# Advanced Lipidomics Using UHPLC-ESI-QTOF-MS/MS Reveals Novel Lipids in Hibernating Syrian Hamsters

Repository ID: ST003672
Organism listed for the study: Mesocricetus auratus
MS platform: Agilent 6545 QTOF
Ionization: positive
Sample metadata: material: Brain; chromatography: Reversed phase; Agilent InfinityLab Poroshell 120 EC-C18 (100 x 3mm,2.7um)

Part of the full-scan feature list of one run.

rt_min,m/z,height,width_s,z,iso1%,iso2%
12.73,118.123,5.9e2,6,-,-,-
12.74,879.775,1.3e3,20,-,-,-
12.75,870.722,6.3e2,13,-,-,-
12.75,1014.802,6.1e2,9,-,-,-
12.75,128.126,5.6e2,13,-,-,-
12.76,817.611,7.9e2,3,1,64,-
12.77,812.654,2.2e3,3,1,52,-
12.77,795.629,1.0e3,3,1,61,-
12.77,1013.797,9.2e2,6,-,-,-
12.78,869.720,9.6e2,15,-,-,-
12.78,833.585,5.5e2,1,-,-,-
12.78,198.994,4.6e2,5,-,-,-
12.78,880.779,7.6e2,23,-,-,-
12.78,1257.411,5.6e2,4,1,121,-
12.79,327.381,4.7e2,21,-,-,-
12.79,131.162,4.5e2,14,-,-,-
12.79,1260.411,5.2e2,4,-,-,-
12.80,724.728,4.9e2,4,-,-,-
12.81,666.659,1.2e3,18,1,42,-
12.81,721.623,1.0e3,3,1,53,-
12.82,768.753,5.0e2,3,-,-,-
12.83,226.990,5.0e2,3,-,-,-
12.84,950.770,9.9e2,4,-,-,-
12.84,736.729,5.5e2,4,-,-,-
12.84,610.611,5.1e2,6,-,-,-
12.85,753.672,1.1e3,9,1,46,-
12.85,712.644,7.3e2,8,1,51,-
12.85,665.655,2.1e3,21,-,-,-
12.85,1350.370,9.0e2,4,1,122,-
12.86,779.686,5.7e2,10,-,-,-
12.86,737.550,5.3e2,6,-,-,-
12.87,725.654,9.9e2,5,1,57,-
12.88,951.761,1.4e3,5,1,79,29
12.88,131.162,6.0e2,8,-,-,-
12.88,861.675,5.4e2,4,1,65,-
12.88,383.330,8.8e2,5,1,37,-
12.88,644.995,4.9e2,44,-,-,-
12.89,479.405,5.8e2,57,-,-,-
12.90,893.791,6.9e2,17,-,-,-
12.90,842.708,5.0e2,13,1,83,-
12.91,655.633,4.6e2,4,-,-,-
12.92,1332.431,5.1e2,4,1,119,105
12.92,100.076,7.2e2,30,-,-,-
12.93,884.737,1.3e3,10,1,35,-
12.93,805.702,8.7e2,5,1,45,-
12.95,624.625,5.0e2,14,-,-,-
12.96,764.573,4.7e2,3,-,-,-
12.97,962.911,7.5e2,6,-,-,-
12.97,392.288,6.1e2,9,-,-,-
12.97,198.993,4.8e2,13,-,-,-
12.97,738.744,8.7e2,5,1,69,-
12.98,131.006,9.6e2,9,-,-,-
12.98,767.688,6.3e2,11,-,-,-
12.98,831.717,5.7e2,13,1,78,-
12.98,185.168,4.7e2,6,-,-,-
12.98,216.959,4.7e2,15,-,-,-
12.99,782.770,7.9e2,5,1,48,-
12.99,996.835,5.0e2,3,-,-,-
12.99,285.334,4.8e2,10,-,-,-
13.00,723.639,8.9e2,4,1,58,-
13.00,711.661,8.2e2,6,-,-,-
13.00,401.348,4.7e2,26,-,-,-
13.00,1465.416,2.2e3,3,1,144,-
13.00,1425.390,9.9e2,4,1,101,87
13.00,1424.390,6.7e2,4,-,-,-
13.00,724.721,5.5e2,8,-,-,-
13.00,856.723,4.8e2,11,-,-,-
13.00,312.362,4.8e2,11,-,-,-
13.01,305.303,1.2e3,382,-,-,-
13.01,679.671,1.1e3,18,-,-,-
13.02,725.653,5.8e2,4,-,-,-
13.02,908.810,4.7e2,17,-,-,-
13.02,897.750,1.8e3,13,-,-,-
13.04,793.702,5.6e2,10,-,-,-
13.05,1407.448,5.1e2,3,1,98,-
13.07,907.807,8.2e2,14,-,-,-
13.07,172.115,5.8e2,10,-,-,-
13.07,857.728,5.0e2,16,-,-,-
13.07,688.521,4.6e2,9,-,-,-
13.08,898.753,1.2e3,10,1,40,-
13.09,185.169,4.8e2,6,-,-,-
13.10,819.718,8.8e2,9,1,56,-
13.12,680.677,7.0e2,13,-,-,-
13.13,845.733,6.4e2,7,1,57,-
13.14,351.002,4.7e2,19,-,-,-
13.14,590.464,4.6e2,15,-,-,-
13.14,242.284,4.6e2,16,-,-,-
13.15,1540.434,2.1e3,4,1,126,100
13.15,1539.434,1.3e3,4,-,-,-
13.15,1498.407,4.7e2,4,1,140,-
13.16,541.451,4.9e2,47,-,-,-
13.17,913.773,6.0e2,13,-,-,-
13.17,670.986,4.5e2,2,-,-,-
13.18,781.703,1.7e3,7,1,53,-
13.18,107.967,4.6e2,4,-,-,-
13.19,740.676,1.2e3,6,1,44,-
13.19,143.126,5.5e2,8,-,-,-
13.19,694.691,7.5e2,19,1,43,-
13.20,672.525,4.7e2,10,-,-,-
13.21,435.379,7.1e2,32,-,-,-
13.22,105.029,1.9e3,327,-,-,-
13.22,351.001,4.6e2,3,-,-,-
13.22,807.719,1.4e3,6,1,57,-
13.22,766.692,7.2e2,6,-,-,-
13.24,153.139,2.0e3,367,-,-,-
13.25,870.740,6.7e2,12,-,-,-
13.25,327.201,5.0e2,41,-,-,-
13.26,875.696,5.4e2,6,-,-,-
13.26,871.745,6.0e2,7,-,-,-
13.27,833.735,2.1e3,10,1,62,-
13.27,877.846,7.9e2,5,1,66,-
13.27,792.709,9.3e2,5,-,-,-
13.28,197.081,5.9e2,3,-,-,-
13.28,447.347,4.7e2,21,-,-,-
13.28,537.394,4.7e2,3,-,-,-
13.29,695.670,4.9e2,11,-,-,-
13.31,818.724,4.9e2,11,-,-,-
13.31,371.163,7.9e2,18,-,-,-
13.32,100.113,5.5e2,22,-,-,-
13.32,686.986,4.9e2,2,-,-,-
13.32,693.687,1.3e3,18,-,-,-
13.32,1613.457,7.9e2,3,1,158,-
13.32,456.286,4.7e2,19,-,-,-
13.33,925.780,1.5e3,15,1,83,-
13.33,171.157,9.3e2,10,-,-,-
13.33,859.751,1.4e3,10,1,64,-
13.33,157.170,9.4e2,35,-,-,-
13.33,937.799,8.3e2,5,1,55,-
13.33,1574.429,5.8e2,4,-,-,-
13.33,131.162,4.7e2,7,-,-,-
13.35,810.802,6.1e2,6,-,-,-
13.36,752.752,4.6e2,5,-,-,-
13.36,766.776,7.0e2,7,-,-,-
13.36,862.833,5.7e2,3,1,74,-
13.37,739.692,5.8e2,5,-,-,-
13.37,795.719,1.5e3,13,1,64,-
13.37,754.693,9.3e2,12,1,60,-
13.37,888.848,5.5e2,5,1,80,-
13.38,759.649,5.3e2,12,-,-,-
13.39,885.763,5.8e2,17,-,-,-
13.40,216.959,4.7e2,22,-,-,-
13.41,644.995,5.5e2,17,-,-,-
13.41,904.891,6.1e2,7,1,92,-
13.41,128.126,6.1e2,34,-,-,-
13.42,157.140,5.4e2,21,-,-,-
13.42,198.994,5.0e2,16,-,-,-
13.42,821.735,1.5e3,12,1,61,-
13.43,780.708,8.0e2,11,-,-,-
13.43,351.002,6.0e2,14,-,-,-
13.43,479.405,5.6e2,27,-,-,-
13.44,118.123,4.7e2,33,-,-,-
13.45,991.828,5.8e2,8,1,67,-
13.46,806.723,9.9e2,10,-,-,-
13.46,392.288,6.1e2,12,-,-,-
13.47,847.749,1.9e3,12,1,56,-
13.49,873.765,9.6e2,12,-,-,-
13.49,520.333,7.1e2,13,-,-,-
13.49,741.655,5.3e2,7,-,-,-
13.49,903.725,4.9e2,8,-,-,-
13.50,421.363,4.8e2,8,-,-,-
13.50,1687.470,4.5e2,3,1,153,-
13.51,898.770,6.5e2,11,-,-,-
13.51,707.702,6.0e2,16,-,-,-
13.51,142.140,5.0e2,2,-,-,-
13.51,940.800,1.5e3,12,-,-,-
13.51,874.768,6.3e2,11,-,-,-
13.51,242.284,5.6e2,9,-,-,-
13.53,230.248,4.9e2,27,-,-,-
13.54,294.206,4.5e2,3,-,-,-
13.55,725.654,6.6e2,3,1,54,-
13.56,615.487,4.6e2,36,-,-,-
13.56,276.144,8.6e2,23,-,-,-
13.58,213.045,6.4e2,12,-,-,-
13.58,665.459,4.9e2,12,-,-,-
13.59,780.789,5.5e2,5,-,-,-
13.59,789.636,7.3e2,6,1,61,-
13.59,140.143,4.8e2,24,-,-,-
13.60,773.662,7.8e2,8,1,69,-
13.60,463.316,4.7e2,9,-,-,-
13.60,151.096,5.7e2,77,-,-,-
13.60,327.002,4.7e2,14,-,-,-
13.61,371.318,1.0e3,50,-,-,-
13.61,104.107,5.1e2,11,-,-,-
13.62,836.753,2.1e3,8,-,-,-
13.62,799.678,6.3e2,9,1,56,-
13.63,196.181,5.6e2,17,-,-,-
13.63,794.723,1.4e3,7,-,-,-
13.64,429.374,7.1e2,9,-,-,-
13.64,391.351,7.1e2,52,-,-,-
13.64,815.651,7.0e2,10,-,-,-
13.65,100.112,5.0e2,6,-,-,-
13.65,419.315,4.8e2,8,-,-,-
13.65,480.988,5.0e2,17,-,-,-
13.65,898.782,5.0e2,7,-,-,-
13.66,722.722,5.6e2,16,-,-,-
13.66,899.781,5.8e2,9,-,-,-
13.67,905.875,1.2e3,5,1,69,-
13.67,913.795,9.1e2,10,-,-,-
13.68,820.738,1.3e3,10,-,-,-
13.68,941.807,6.0e2,22,-,-,-
